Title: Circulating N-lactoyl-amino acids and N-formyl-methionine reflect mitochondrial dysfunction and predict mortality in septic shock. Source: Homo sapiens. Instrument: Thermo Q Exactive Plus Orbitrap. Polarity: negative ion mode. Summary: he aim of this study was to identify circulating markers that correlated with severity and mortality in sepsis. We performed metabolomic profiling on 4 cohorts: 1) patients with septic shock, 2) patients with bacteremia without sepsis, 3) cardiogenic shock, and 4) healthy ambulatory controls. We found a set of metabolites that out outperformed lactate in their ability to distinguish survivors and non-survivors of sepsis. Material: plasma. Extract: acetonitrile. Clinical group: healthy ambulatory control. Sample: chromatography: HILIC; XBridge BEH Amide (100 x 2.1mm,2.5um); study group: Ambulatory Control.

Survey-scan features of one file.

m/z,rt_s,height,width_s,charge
141.092,187,6.1e5,11,1
422.121,187,5.2e5,6,1
236.010,187,3.8e5,21,-
221.067,187,3.5e5,9,1
344.208,187,6.7e4,11,-
153.067,187,5.1e4,11,-
435.089,188,4.5e5,6,1
306.058,188,3.7e5,10,1
186.056,188,1.5e5,11,-
192.990,188,1.3e5,6,-
238.007,188,1.3e5,19,-
297.051,188,1.0e5,6,-
248.979,188,9.7e4,4,-
239.009,188,7.1e4,5,-
74.962,188,6.3e4,11,-
319.033,188,5.7e4,7,-
120.057,188,4.4e4,31,-
156.966,188,4.1e4,9,-
303.083,189,2.3e5,10,1
135.066,189,2.0e5,5,-
119.947,189,1.5e5,6,-
286.068,189,3.7e4,6,-
108.020,189,3.5e4,24,-
96.922,190,7.0e5,4,-
98.967,190,2.8e5,5,-
383.047,190,2.4e5,6,-
197.808,190,2.2e5,15,-
195.811,190,1.8e5,12,-
195.087,190,1.6e5,9,-
92.026,190,1.4e5,39,-
199.805,190,1.1e5,12,-
142.066,190,7.6e4,10,-
94.005,190,5.5e4,48,-
380.120,190,4.7e4,5,-
288.922,191,7.0e5,7,-
286.925,191,6.9e5,7,-
71.014,191,5.0e5,5,-
204.030,191,4.2e5,13,1
91.030,191,2.9e5,10,-
529.221,191,2.7e5,6,1
250.949,191,2.5e5,7,-
443.075,191,2.4e5,6,-
290.919,191,2.3e5,7,-
337.041,191,1.9e5,6,-
201.027,191,1.9e5,16,-
158.871,191,1.7e5,11,-
252.946,191,1.6e5,6,-
125.900,191,1.4e5,7,-
581.241,191,1.4e5,24,-
465.100,191,1.3e5,7,-
115.015,191,1.3e5,16,-
168.858,191,1.2e5,12,-
200.057,191,1.2e5,11,-
158.021,191,1.2e5,14,-
112.046,191,1.1e5,9,-
202.072,191,1.0e5,13,-
356.140,191,9.9e4,6,-
425.121,191,9.6e4,6,-
378.122,191,9.4e4,7,-
162.866,191,7.9e4,8,-
358.137,191,7.2e4,6,-
83.014,191,6.9e4,18,-
281.106,191,6.8e4,5,-
136.028,191,6.2e4,7,-
171.008,193,7.6e5,7,-
280.037,193,5.2e5,8,-
208.845,193,4.0e5,12,-
178.042,193,3.7e5,7,-
147.030,193,3.6e5,9,-
293.997,193,3.5e5,9,-
169.834,193,3.3e5,14,-
173.004,193,3.3e5,13,-
144.045,193,2.6e5,8,-
170.997,193,2.5e5,11,-
328.757,193,2.5e5,11,-
281.020,193,2.2e5,8,-
160.868,193,1.5e5,11,-
371.105,193,1.5e5,14,-
484.283,193,1.5e5,9,-
282.033,193,1.4e5,8,-
398.104,193,1.3e5,10,-
417.119,193,1.1e5,9,-
449.145,193,1.1e5,11,-
407.101,193,1.1e5,9,-
152.035,193,9.9e4,9,-
300.068,193,9.7e4,13,-
460.648,193,9.3e4,10,-
435.130,193,8.9e4,14,-
236.057,193,8.5e4,11,-
340.737,193,8.3e4,9,-
320.163,193,8.1e4,7,-
444.674,193,7.6e4,8,-
245.139,193,7.2e4,12,-
216.088,193,7.0e4,7,-
198.077,193,7.0e4,8,-
218.026,193,6.4e4,7,-
617.218,193,6.3e4,7,-
327.067,193,6.3e4,11,-
134.074,193,6.3e4,6,-
127.897,193,6.1e4,15,-
135.971,193,5.6e4,18,-
99.009,194,6.1e5,15,-
266.804,194,5.5e5,11,-
197.068,194,4.0e5,13,-
213.017,194,3.3e5,15,-
167.837,194,2.6e5,15,-
286.772,194,2.2e5,11,-
110.025,194,2.2e5,11,-
132.900,194,2.1e5,15,-
282.778,194,2.0e5,11,-
272.795,194,1.8e5,11,-
243.076,194,1.5e5,10,-
324.762,194,1.4e5,11,-
166.860,194,1.4e5,12,-
222.077,194,1.3e5,12,-
386.715,194,1.2e5,9,-
271.041,194,1.2e5,12,-
186.041,194,1.1e5,8,-
384.719,194,1.0e5,11,-
224.819,194,1.0e5,12,-
330.754,194,1.0e5,9,-
214.837,194,9.2e4,9,-
301.052,194,9.0e4,13,-
400.692,194,8.3e4,8,-
281.114,194,7.9e4,9,-
388.713,194,7.6e4,8,-
288.769,194,7.4e4,11,-
140.035,194,7.2e4,7,-
112.896,194,7.0e4,12,-
262.060,194,6.5e4,12,-
277.096,194,6.3e4,13,-
269.176,194,5.8e4,6,-
264.018,194,5.7e4,7,-
373.102,194,5.5e4,13,-
346.728,194,5.3e4,7,-
70.261,194,5.2e4,6,-
82.030,194,4.7e4,11,-
382.721,194,4.6e4,5,-
442.142,194,4.4e4,15,-
98.025,195,6.6e5,28,-
270.798,195,6.2e5,11,-
210.842,195,5.6e5,11,-
108.902,195,5.4e5,14,-
149.045,195,5.3e5,10,-
135.895,195,4.5e5,15,-
402.213,195,4.5e5,10,1
113.049,195,4.1e5,9,-
110.899,195,4.0e5,14,-
154.881,195,3.9e5,11,-
123.902,195,3.7e5,15,-
193.062,195,3.5e5,9,-
207.087,195,3.3e5,9,-
326.759,195,3.1e5,11,-
284.775,195,2.9e5,11,-
212.839,195,2.8e5,11,-
115.004,195,2.8e5,18,-
142.015,195,2.4e5,13,-
257.151,195,2.2e5,10,-
219.037,195,2.2e5,10,-
257.078,195,1.9e5,9,-
179.048,195,1.9e5,9,-
171.832,195,1.8e5,14,-
239.040,195,1.8e5,6,-
168.034,195,1.8e5,9,-
226.816,195,1.8e5,11,-
342.734,195,1.7e5,11,-
329.153,195,1.4e5,12,-
275.036,195,1.3e5,13,-
111.009,195,1.3e5,11,-
383.013,195,1.2e5,5,-
476.182,195,1.1e5,12,-
245.026,195,1.1e5,6,-
90.010,195,1.0e5,38,-
171.043,195,1.0e5,8,-
228.813,195,9.3e4,7,-
402.689,195,9.1e4,9,-
211.061,195,9.1e4,12,-
161.842,195,8.9e4,15,-
439.161,195,8.8e4,13,-
442.677,195,8.6e4,9,-
181.061,195,8.0e4,9,-
200.986,195,7.9e4,16,-
186.077,195,7.7e4,9,-
167.002,195,7.6e4,20,-
77.040,195,7.5e4,8,-
310.105,195,7.4e4,13,-
192.088,195,7.4e4,11,-
173.057,195,7.3e4,13,-
208.062,195,6.9e4,10,-
404.686,195,6.7e4,7,-
277.033,195,6.5e4,8,-
273.057,195,6.5e4,9,-
196.843,195,5.6e4,14,-
251.004,195,5.5e4,18,-
200.998,195,5.5e4,11,-
241.031,195,5.5e4,8,-
291.112,195,5.3e4,7,-
142.998,195,5.2e4,14,-
303.048,195,4.9e4,10,-
221.971,195,4.9e4,12,-
198.840,195,4.9e4,8,-
265.069,195,4.6e4,9,-
87.020,195,4.2e4,45,-
303.067,195,3.7e4,8,-
98.967,196,4.7e5,9,-
160.842,196,3.3e5,41,-
162.839,196,3.3e5,23,-
265.061,196,2.5e5,13,-
133.014,196,1.2e5,14,-
180.067,196,1.2e5,8,-
433.236,196,1.1e5,8,-
344.730,196,1.0e5,11,-
130.957,196,1.0e5,51,-
231.028,196,9.4e4,15,-
292.071,196,9.3e4,9,-
229.048,196,8.3e4,8,-
182.082,196,7.9e4,5,-
110.036,196,7.9e4,14,-
151.113,196,7.0e4,11,-
313.120,196,6.4e4,15,-
257.043,196,6.2e4,10,-
163.025,196,6.0e4,12,-
211.098,196,5.9e4,15,-
173.040,196,5.3e4,8,-
261.008,196,5.1e4,12,-
122.036,196,5.1e4,14,-
300.749,196,4.9e4,8,-
346.118,196,4.5e4,9,-
358.151,196,4.1e4,9,-
273.008,196,3.9e4,7,-
279.099,197,6.8e5,10,1
190.054,197,4.6e5,12,-
145.014,197,3.1e5,14,-
261.087,197,3.0e5,7,-
217.027,197,2.5e5,10,-
477.104,197,2.3e5,14,1
188.093,197,2.2e5,13,-
112.055,197,2.1e5,9,-
159.030,197,1.9e5,14,-
250.093,197,1.9e5,10,-
488.193,197,1.6e5,9,-
137.892,197,1.4e5,17,-
343.995,197,1.3e5,14,-
199.001,197,1.3e5,13,-
136.863,197,9.9e4,40,-
193.035,197,9.0e4,13,-
267.135,197,8.7e4,13,-
258.992,197,8.4e4,13,-
283.987,197,7.6e4,12,-
184.005,197,7.5e4,8,-
182.032,197,7.3e4,14,-
151.022,197,6.7e4,7,-
202.961,197,6.4e4,11,-
132.954,197,6.2e4,14,-
267.124,197,6.1e4,11,-
248.034,197,6.0e4,9,-
465.249,197,5.8e4,13,-
246.098,197,5.7e4,7,-
458.651,197,5.5e4,7,-
140.047,197,5.4e4,34,-
291.084,197,5.1e4,13,-
438.190,197,5.1e4,8,-
259.040,197,4.6e4,9,-
446.671,197,4.6e4,9,-
199.007,197,4.4e4,11,-
195.103,198,5.4e5,12,1
315.042,198,4.0e5,15,-
132.868,198,3.8e5,42,-
158.082,198,3.7e5,15,-
168.832,198,2.4e5,14,-
197.046,198,2.3e5,13,-
158.939,198,2.0e5,15,-
347.038,198,2.0e5,8,-
149.025,198,1.8e5,8,-
214.997,198,1.4e5,20,-
447.093,198,1.4e5,11,-
277.090,198,1.2e5,7,-
175.001,198,1.0e5,12,-
219.024,198,7.9e4,9,-
129.025,198,7.8e4,13,-
156.013,198,7.7e4,113,-
186.002,198,7.1e4,5,-
194.906,198,6.9e4,12,-
249.088,198,6.6e4,14,-
342.078,198,6.4e4,14,-
349.035,198,6.3e4,7,-
225.065,198,5.5e4,6,-
170.829,198,4.1e4,7,-
164.058,200,7.8e5,8,-
166.835,200,4.8e5,17,-
220.971,200,4.1e5,15,-
210.932,200,2.7e5,13,-
200.034,200,2.6e5,7,-
222.968,200,1.8e5,14,-
166.984,200,1.0e5,17,-
220.062,200,9.6e4,13,-
202.032,200,7.7e4,7,-
159.845,200,7.3e4,12,-
172.098,200,7.0e4,28,-
209.934,200,6.3e4,14,-
216.993,200,5.0e4,13,-
279.086,200,4.4e4,5,-
246.044,201,6.8e5,9,1
208.935,201,6.5e5,13,-
314.906,201,8.8e4,17,-
171.139,201,5.0e4,48,-
311.912,201,4.9e4,16,-
348.089,201,3.7e4,7,-
277.978,201,3.5e4,7,-
165.838,201,3.3e4,8,-
330.919,202,5.5e5,16,-
332.916,202,2.5e5,15,1
346.093,202,1.1e5,7,-
323.054,202,1.1e5,7,-
367.055,202,7.8e4,8,-
253.019,203,8.2e4,13,-
310.116,203,7.6e4,8,-
245.078,204,3.5e5,9,1
258.921,204,2.8e5,23,-
172.958,204,8.2e4,23,-
305.099,204,5.3e4,9,-
385.028,204,5.0e4,7,-
282.052,204,4.3e4,7,-
300.968,204,3.5e4,18,-
260.918,204,3.2e4,16,-
185.022,206,2.1e5,13,-
158.119,206,1.8e5,9,-
187.019,206,8.5e4,12,-
259.921,206,5.3e4,24,-
197.032,206,5.0e4,19,-
276.055,206,4.5e4,7,-
162.042,206,3.9e4,11,-
250.945,206,3.5e4,20,-
114.031,207,3.3e5,9,-
193.013,207,2.8e5,9,-
97.005,207,2.0e5,10,-
276.932,207,1.1e5,22,-
195.010,207,9.6e4,9,-
158.034,207,6.1e4,7,-
232.925,207,5.1e4,20,-
248.024,207,4.5e4,11,-
305.055,208,7.3e5,9,1
140.010,208,3.6e4,7,-
293.055,209,7.9e4,10,-
151.040,211,1.1e5,30,-
125.900,211,5.0e4,9,-
619.289,212,3.6e5,6,1
599.321,212,8.2e4,6,-
200.951,212,7.2e4,32,-
257.925,212,5.6e4,21,-
621.304,212,3.9e4,5,-
597.305,213,1.5e5,6,-
441.096,214,6.0e5,6,1
215.015,214,4.3e5,9,1
595.289,214,3.2e5,5,1
77.016,214,2.1e5,7,-
535.255,214,1.3e5,5,-
332.077,214,5.5e4,7,-
403.104,215,3.5e5,5,-
204.030,215,3.0e5,6,1
262.620,215,1.3e5,7,-
199.954,215,1.3e5,27,-
99.926,215,8.1e4,24,-
445.208,215,6.0e4,6,-
227.202,215,5.0e4,40,-
160.040,215,4.0e4,9,-
945.509,215,3.0e4,11,-
243.135,217,4.6e5,5,-
156.067,217,1.8e5,29,-
180.053,217,9.8e4,9,-
287.091,217,5.7e4,7,-
156.103,217,5.3e4,7,-
104.026,217,5.1e4,9,-
526.248,217,3.6e4,6,-
218.941,217,3.1e4,14,-
528.264,218,7.3e5,5,1
462.177,218,4.3e5,5,1
197.958,218,2.3e5,28,-
350.088,218,1.4e5,5,-
217.062,218,9.3e4,21,-
252.088,218,8.0e4,6,-
515.087,218,6.6e4,6,-
476.182,218,4.5e4,7,-
291.210,218,4.2e4,11,-
293.066,218,3.3e4,6,-
70.946,219,8.9e5,23,-
199.038,219,5.7e5,18,1
248.034,219,5.4e5,6,2
87.973,219,4.3e5,24,-
139.985,219,2.7e5,10,-
74.940,219,2.5e5,21,-
193.979,219,2.2e5,17,-
215.033,219,2.0e5,11,-
167.035,219,1.9e5,10,-
197.973,219,1.4e5,22,-
537.271,219,1.0e5,7,-
217.030,219,7.9e4,10,-
106.923,219,7.8e4,26,-
280.993,219,6.8e4,10,-
138.988,219,6.3e4,17,-
